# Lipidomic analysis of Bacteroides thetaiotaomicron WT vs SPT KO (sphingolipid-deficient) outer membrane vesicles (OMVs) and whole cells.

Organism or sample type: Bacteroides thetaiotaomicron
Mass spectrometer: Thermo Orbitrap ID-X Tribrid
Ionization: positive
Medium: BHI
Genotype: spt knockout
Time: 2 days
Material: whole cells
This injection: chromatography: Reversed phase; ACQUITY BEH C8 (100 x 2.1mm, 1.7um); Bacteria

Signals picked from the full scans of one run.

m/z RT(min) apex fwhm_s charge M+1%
745.346 4.48 7.1e4 2 - -
667.050 4.48 6.8e4 2 - -
425.167 4.48 6.3e4 3 - -
763.068 4.48 5.6e4 2 - -
738.443 4.48 5.4e4 3 1 53
795.323 4.48 5.1e4 2 - -
441.216 4.48 4.9e4 8 - -
546.375 4.48 6.5e4 2 2 56
447.209 4.48 5.9e4 3 - -
254.248 4.48 5.0e4 2 - -
287.198 4.49 6.3e4 3 - -
466.374 4.49 5.5e4 6 - -
438.379 4.49 5.5e4 3 - -
321.240 4.49 5.3e4 6 - -
228.232 4.50 2.6e5 3 1 17
502.350 4.50 1.0e5 6 2 35
524.361 4.50 6.6e4 2 2 88
313.274 4.50 1.5e5 4 1 21
458.323 4.50 1.4e5 3 2 47
480.335 4.50 1.2e5 3 2 44
436.309 4.50 8.9e4 4 2 53
394.329 4.50 7.0e4 3 - -
854.584 4.51 3.5e5 4 1 52
898.610 4.51 1.8e5 3 1 48
942.636 4.51 7.7e4 4 - -
453.294 4.52 2.9e5 3 1 31
469.259 4.52 1.4e5 2 - -
537.246 4.52 1.4e5 2 1 26
475.276 4.52 1.2e5 3 1 20
639.460 4.52 8.7e4 2 1 34
605.233 4.52 6.3e4 2 - -
482.405 4.52 5.8e4 3 - -
613.232 4.52 5.4e4 2 - -
529.280 4.52 5.1e4 2 - -
347.198 4.52 5.1e4 2 - -
599.217 4.52 7.4e4 2 - -
906.672 4.52 7.2e4 6 1 47
394.316 4.53 2.4e5 2 1 20
411.322 4.53 2.2e5 3 1 30
390.298 4.53 5.2e4 3 - -
455.348 4.54 1.6e5 3 1 24
352.282 4.54 1.4e5 2 - -
253.128 4.54 8.3e4 3 - -
315.180 4.54 2.4e5 3 1 19
463.303 4.54 2.2e5 3 1 32
247.206 4.54 8.9e4 3 - -
330.300 4.54 8.8e4 2 - -
507.329 4.54 8.5e4 3 1 39
426.306 4.54 6.0e4 3 2 34
421.316 4.54 5.4e4 2 - -
291.232 4.55 1.2e5 3 1 19
529.373 4.55 7.5e4 3 - -
790.553 4.55 5.8e4 2 1 38
702.500 4.56 3.3e5 3 1 37
746.526 4.56 1.3e5 3 1 47
377.236 4.56 1.3e5 3 - -
365.194 4.56 8.4e4 2 - -
404.293 4.56 6.3e4 2 - -
399.218 4.56 5.4e4 3 - -
316.285 4.57 1.8e5 4 1 21
459.266 4.57 5.6e4 2 - -
360.363 4.57 6.5e4 2 - -
416.374 4.58 6.4e4 2 1 20
555.293 4.59 2.9e5 3 1 30
251.047 4.59 2.3e5 2 1 13
573.304 4.59 1.0e5 3 1 30
478.224 4.59 7.0e4 3 - -
484.241 4.59 5.5e4 4 - -
524.230 4.59 4.9e4 2 - -
462.259 4.59 1.3e5 3 1 23
422.267 4.59 7.4e4 3 - -
546.212 4.59 6.5e4 3 - -
611.250 4.59 5.6e4 2 - -
595.286 4.59 5.0e4 3 - -
311.294 4.60 1.9e5 3 1 20
358.332 4.61 1.9e5 3 1 20
399.272 4.61 1.6e5 3 1 23
398.363 4.61 2.1e5 6 1 28
498.283 4.63 1.9e5 3 1 26
344.280 4.63 1.6e5 2 1 19
300.326 4.64 1.2e5 3 1 11
352.282 4.64 6.6e4 3 - -
309.240 4.64 6.3e4 4 - -
434.294 4.65 5.5e4 3 - -
325.235 4.66 2.7e5 2 1 18
776.573 4.66 9.8e4 6 1 50
820.600 4.66 6.3e4 5 1 55
732.547 4.67 1.7e5 6 1 36
372.347 4.67 9.6e4 4 1 27
409.280 4.67 5.3e4 10 - -
688.521 4.67 2.9e5 5 1 39
509.331 4.68 8.8e4 3 1 39
384.194 4.68 6.6e4 2 - -
271.206 4.68 5.6e4 4 - -
389.215 4.69 3.1e5 10 1 14
384.260 4.69 1.2e5 10 - -
254.248 4.69 6.4e4 3 - -
239.149 4.69 8.8e4 3 - -
454.293 4.69 6.9e4 3 1 31
514.422 4.69 5.4e4 6 - -
